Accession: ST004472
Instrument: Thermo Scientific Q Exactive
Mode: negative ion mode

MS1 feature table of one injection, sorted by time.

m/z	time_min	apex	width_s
105.038	2.55	4.8e4	11
671.546	2.55	4.6e4	8
505.105	2.55	4.4e4	6
387.097	2.56	3.5e5	13
701.557	2.56	1.2e5	7
106.041	2.56	1.0e5	8
748.147	2.56	8.7e4	6
595.541	2.56	7.9e4	5
450.059	2.56	6.3e4	9
524.111	2.56	6.2e4	8
95.010	2.56	4.8e4	11
145.040	2.56	4.7e4	32
637.173	2.56	4.3e4	5
407.256	2.56	4.1e4	4
898.162	2.56	3.8e4	5
443.247	2.57	4.2e5	6
297.243	2.57	3.9e5	5
236.105	2.57	2.0e5	6
251.013	2.57	1.7e5	8
213.186	2.57	1.5e5	6
149.024	2.57	1.5e5	7
674.128	2.57	8.2e4	7
86.025	2.57	8.2e4	48
339.927	2.57	7.8e4	10
750.126	2.57	5.6e4	5
824.144	2.57	5.0e4	5
156.005	2.57	4.6e4	10
156.066	2.57	4.0e4	6
138.953	2.57	3.9e4	11
250.145	2.58	3.7e5	8
431.086	2.58	3.4e5	6
221.154	2.58	1.6e5	8
207.166	2.58	8.3e4	2
390.239	2.58	6.9e4	6
505.175	2.58	6.2e4	6
433.083	2.58	6.0e4	7
623.572	2.58	4.0e4	5
161.108	2.58	3.9e4	55
356.171	2.59	3.1e5	5
164.974	2.59	1.2e5	5
253.123	2.59	6.7e4	5
167.045	2.59	6.6e4	10
222.923	2.59	6.5e4	5
124.984	2.59	5.6e4	14
226.061	2.59	4.5e4	11
329.152	2.59	3.9e4	5
291.196	2.60	1.5e5	6
510.059	2.60	5.1e4	6
751.126	2.60	3.8e4	4
165.108	2.61	1.3e5	9
221.082	2.62	1.8e5	5
220.147	2.62	1.2e5	6
600.109	2.62	9.2e4	6
676.108	2.62	6.2e4	6
251.148	2.62	5.4e4	6
158.126	2.62	5.1e4	45
150.056	2.62	4.7e4	13
242.176	2.63	2.5e5	6
357.068	2.63	2.0e5	8
283.080	2.63	1.9e5	7
501.415	2.63	1.2e5	6
376.074	2.63	9.1e4	3
450.092	2.63	8.9e4	6
388.096	2.63	8.0e4	13
336.327	2.63	4.8e4	3
120.045	2.63	4.5e4	4
110.024	2.63	4.4e4	9
192.030	2.63	4.4e4	2
168.037	2.63	3.9e4	12
217.011	2.63	3.8e4	9
269.212	2.64	2.4e5	5
349.055	2.64	9.8e4	4
226.007	2.64	9.5e4	5
188.951	2.64	9.3e4	3
526.090	2.64	9.2e4	3
436.040	2.64	8.6e4	3
247.170	2.64	7.9e4	6
537.201	2.64	7.9e4	6
122.024	2.64	5.6e4	56
373.274	2.64	4.7e4	3
327.094	2.64	4.5e4	6
190.948	2.64	4.5e4	3
100.933	2.64	4.4e4	8
286.912	2.64	4.3e4	2
156.963	2.64	4.0e4	8
127.003	2.64	3.9e4	6
239.165	2.64	3.8e4	3
225.007	2.64	3.7e5	16
208.934	2.64	3.5e5	5
473.384	2.64	2.6e5	7
445.084	2.64	2.5e5	10
93.001	2.64	1.9e5	7
317.072	2.64	1.7e5	6
185.154	2.64	1.6e5	5
164.035	2.64	1.4e5	5
507.084	2.64	1.4e5	7
433.011	2.64	1.2e5	3
305.024	2.64	1.1e5	6
449.043	2.64	9.6e4	5
493.032	2.64	9.5e4	6
507.030	2.64	8.8e4	9
75.962	2.64	8.5e4	5
150.002	2.64	7.0e4	10
377.039	2.64	7.0e4	5
152.035	2.64	6.6e4	38
372.814	2.64	6.6e4	3
168.030	2.64	6.3e4	5
121.004	2.64	5.9e4	4
359.084	2.64	5.4e4	3
242.038	2.64	5.0e4	3
311.063	2.64	4.4e4	5
168.066	2.64	4.4e4	10
197.093	2.64	4.3e4	32
311.295	2.65	4.3e5	7
367.212	2.65	3.9e5	6
389.076	2.65	3.5e5	7
404.301	2.65	2.8e5	10
179.035	2.65	2.5e5	6
498.273	2.65	2.2e5	5
431.032	2.65	2.2e5	3
132.868	2.65	2.2e5	36
150.009	2.65	2.0e5	15
211.134	2.65	1.9e5	6
92.021	2.65	1.8e5	5
167.020	2.65	1.5e5	7
210.931	2.65	1.5e5	5
613.541	2.65	1.5e5	5
299.259	2.65	1.3e5	6
267.054	2.65	1.3e5	6
91.957	2.65	1.2e5	4
471.254	2.65	1.2e5	3
389.094	2.65	1.1e5	10
369.051	2.65	9.4e4	4
505.051	2.65	9.3e4	3
448.327	2.65	8.7e4	4
316.057	2.65	8.6e4	6
416.022	2.65	8.2e4	4
523.061	2.65	7.4e4	3
391.073	2.65	6.2e4	3
227.004	2.65	5.9e4	8
387.060	2.65	5.7e4	7
113.024	2.65	5.7e4	4
265.074	2.66	4.1e5	23
539.251	2.66	2.3e5	8
521.082	2.66	2.3e5	11
431.337	2.66	1.9e5	6
219.175	2.66	1.8e5	10
80.916	2.66	1.7e5	4
463.095	2.66	1.4e5	5
221.104	2.66	1.3e5	60
457.225	2.66	1.2e5	8
224.165	2.66	1.0e5	5
467.243	2.66	8.4e4	3
173.957	2.66	7.0e4	12
241.039	2.67	3.6e5	7
253.075	2.67	3.3e5	7
438.243	2.67	3.2e5	5
301.023	2.67	2.5e5	6
165.109	2.67	9.5e4	5
423.305	2.67	9.1e4	4
136.026	2.67	4.3e4	13
74.430	2.67	4.0e4	3
249.026	2.68	2.7e5	21
421.308	2.68	2.3e5	6
415.306	2.68	1.3e5	9
237.044	2.68	1.2e5	8
401.088	2.68	1.1e5	3
524.269	2.68	1.0e5	5
77.453	2.68	1.0e5	6
436.245	2.68	9.6e4	7
300.084	2.68	9.0e4	9
300.026	2.69	3.8e5	7
401.290	2.69	3.8e5	6
267.090	2.69	3.0e5	14
521.170	2.69	2.8e5	6
361.044	2.69	2.6e5	4
722.597	2.69	2.0e5	4
553.144	2.69	1.4e5	5
393.028	2.69	1.0e5	7
194.855	2.69	5.2e4	6
715.609	2.70	3.3e5	6
360.047	2.70	3.1e5	7
134.865	2.70	1.8e5	29
400.306	2.70	1.7e5	6
250.002	2.70	1.3e5	6
135.045	2.70	1.3e5	58
134.866	2.70	1.2e5	10
585.509	2.70	8.4e4	12
237.149	2.70	7.0e4	4
694.567	2.71	2.9e5	5
597.367	2.71	2.9e5	6
135.012	2.71	2.5e5	6
110.958	2.71	2.4e5	8
301.077	2.71	1.9e5	4
791.551	2.71	1.5e5	3
524.144	2.71	1.3e5	4
300.029	2.71	1.2e5	9
95.952	2.71	1.2e5	3
763.519	2.71	1.2e5	6
96.960	2.71	7.7e4	3
275.036	2.71	5.1e4	11
569.336	2.72	3.3e5	8
227.022	2.72	2.5e5	7
116.928	2.72	2.4e5	7
300.080	2.72	2.0e5	6
96.977	2.72	1.6e5	29
100.737	2.72	1.6e5	8
136.991	2.72	1.2e5	3
256.105	2.72	5.4e4	7
659.546	2.73	3.5e5	6
666.535	2.73	2.7e5	4
75.145	2.73	1.9e5	8
74.990	2.73	1.7e5	2
393.526	2.73	8.0e4	6
72.255	2.73	6.1e4	7
357.014	2.74	2.8e5	6
373.260	2.74	2.8e5	7
372.275	2.74	2.4e5	8
363.266	2.74	2.1e5	3
271.227	2.74	1.7e5	3
130.944	2.74	1.7e5	9
481.122	2.74	1.5e5	5
285.065	2.74	6.2e4	8
97.450	2.74	5.9e4	7
75.230	2.74	5.3e4	3
97.346	2.74	3.8e4	5
269.248	2.75	1.9e5	10
209.154	2.75	4.4e4	6
255.104	2.76	3.8e5	5
297.243	2.76	2.8e5	6
511.219	2.76	2.6e5	8
243.060	2.76	1.9e5	2
407.256	2.76	1.6e5	5
317.054	2.76	1.5e5	4
429.194	2.76	1.4e5	7
457.186	2.76	1.2e5	7
74.989	2.76	1.2e5	5
409.254	2.76	9.8e4	3
487.399	2.77	2.9e5	5
476.192	2.77	1.9e5	5
375.024	2.77	1.8e5	10
434.275	2.77	1.6e5	7
352.213	2.77	1.5e5	7
493.123	2.77	1.4e5	5
156.001	2.77	1.4e5	7
771.504	2.77	1.2e5	5
251.013	2.77	9.3e4	2
256.366	2.77	7.7e4	4
279.123	2.78	3.5e5	6
376.271	2.78	3.4e5	8
461.348	2.78	2.2e5	5
371.280	2.78	1.6e5	7
743.473	2.78	1.4e5	3
333.091	2.78	1.4e5	5
515.431	2.78	1.0e5	4
241.217	2.78	9.6e4	5
495.120	2.78	9.4e4	5
233.154	2.78	9.2e4	3
119.976	2.78	7.8e4	8
295.085	2.78	4.2e4	14
226.024	2.79	4.2e5	3
115.040	2.79	3.6e5	10
470.242	2.79	2.9e5	7
443.223	2.79	1.5e5	4
137.986	2.79	1.3e5	4
224.165	2.79	1.2e5	5
744.476	2.79	1.2e5	3
148.906	2.79	4.3e4	9
167.851	2.79	3.9e4	4
164.035	2.79	1.5e5	9
165.055	2.79	1.5e5	9
403.269	2.79	1.4e5	6
299.259	2.79	1.1e5	5
496.238	2.79	1.1e5	8
178.815	2.79	1.1e5	9
134.866	2.79	9.2e4	7
235.181	2.79	8.8e4	5
224.056	2.79	7.4e4	5
242.103	2.79	6.8e4	2
176.817	2.79	6.4e4	13
80.893	2.79	6.3e4	6
333.228	2.80	2.1e5	6
409.273	2.80	1.3e5	4
146.908	2.80	1.2e5	5
215.014	2.80	1.2e5	10
169.849	2.80	1.1e5	6
436.291	2.80	1.0e5	3
145.050	2.80	9.3e4	3
213.784	2.80	9.2e4	3
435.045	2.80	8.5e4	3
178.051	2.80	7.8e4	6
385.045	2.80	6.9e4	5
472.888	2.80	6.9e4	4
133.066	2.80	6.8e4	4
156.103	2.80	6.5e4	6
487.173	2.80	6.3e4	5
122.976	2.80	5.5e4	12
163.076	2.81	1.8e5	5
301.005	2.81	1.5e5	5
221.104	2.81	1.4e5	10
199.134	2.81	1.3e5	4
421.154	2.81	1.0e5	5
159.064	2.81	1.0e5	7
192.048	2.81	9.7e4	3
196.025	2.81	8.2e4	7
100.933	2.81	6.7e4	5
106.041	2.81	5.4e4	17
269.088	2.81	4.9e4	2
161.108	2.81	4.4e4	20
120.045	2.81	4.3e4	6
136.863	2.81	4.3e4	6
238.943	2.82	3.6e5	2
445.199	2.82	3.4e5	6
417.053	2.82	3.3e5	2
118.030	2.82	1.9e5	7
222.923	2.82	1.5e5	2
255.104	2.82	1.4e5	2
445.186	2.82	1.0e5	5
209.067	2.82	7.8e4	5
200.092	2.82	6.3e4	7
138.056	2.82	6.3e4	28
95.010	2.82	5.9e4	9
213.015	2.82	5.6e4	6
211.786	2.82	5.5e4	8
627.520	2.82	4.3e4	7
448.173	2.83	1.1e5	6
203.082	2.83	7.9e4	5
373.295	2.83	7.7e4	6
213.149	2.83	6.3e4	5
118.918	2.83	5.7e4	19
186.077	2.83	5.7e4	6
355.168	2.83	5.0e4	6
155.082	2.83	4.9e4	11
286.912	2.83	4.9e4	6
145.087	2.83	4.8e4	6
119.947	2.83	4.5e4	5
112.015	2.83	4.3e4	6
215.781	2.83	4.1e4	8
209.934	2.83	4.0e4	5
108.021	2.83	3.8e4	17
115.920	2.84	3.0e5	27
149.060	2.84	8.2e4	5
166.014	2.84	7.1e4	6
119.035	2.84	6.5e4	8
454.051	2.84	6.4e4	6
132.082	2.84	6.4e4	5
191.107	2.84	6.2e4	6
389.542	2.84	6.1e4	4
467.102	2.84	5.4e4	5
197.093	2.84	4.5e4	47
92.050	2.84	4.3e4	8
385.178	2.85	8.7e4	5
250.981	2.85	7.1e4	7
465.104	2.85	5.8e4	5
193.910	2.85	4.4e4	18
229.009	2.85	4.3e4	18
255.009	2.85	3.8e4	4
110.024	2.85	3.8e4	40
182.046	2.86	2.9e5	24
112.985	2.86	1.4e5	192
206.009	2.86	7.9e4	6
180.030	2.86	4.5e4	5
512.289	2.86	3.8e4	7
114.019	2.87	5.6e4	7
318.167	2.87	4.3e4	4
101.024	2.88	3.1e5	7
150.009	2.88	7.0e4	7
405.285	2.88	5.9e4	5
255.171	2.88	5.8e4	4
157.040	2.88	4.3e4	6
491.358	2.89	3.2e5	6
169.098	2.89	1.8e5	5
417.597	2.89	7.8e4	4
144.066	2.89	5.7e4	34
494.332	2.89	3.8e4	5
213.051	2.89	3.8e4	5
142.087	2.90	1.5e5	5
119.025	2.90	3.8e4	10
218.046	2.91	1.9e5	5
336.898	2.91	9.9e4	21
241.039	2.92	4.1e5	6
174.056	2.92	4.1e5	6
190.051	2.92	3.9e5	5
94.951	2.92	5.4e4	15
177.996	2.92	4.7e4	13
195.033	2.92	4.5e4	6
136.015	2.93	8.1e4	8
301.060	2.93	6.6e4	6
466.301	2.93	6.2e4	6
242.038	2.94	7.0e4	6
223.037	2.94	4.2e4	3
129.092	2.95	2.0e5	10
217.062	2.95	1.1e5	6
181.035	2.95	5.6e4	5
146.024	2.96	3.8e5	7
136.026	2.96	8.7e4	8
122.024	2.98	5.5e4	21
380.032	2.98	4.8e4	6
272.883	2.98	4.0e4	18
146.061	2.99	1.1e5	7
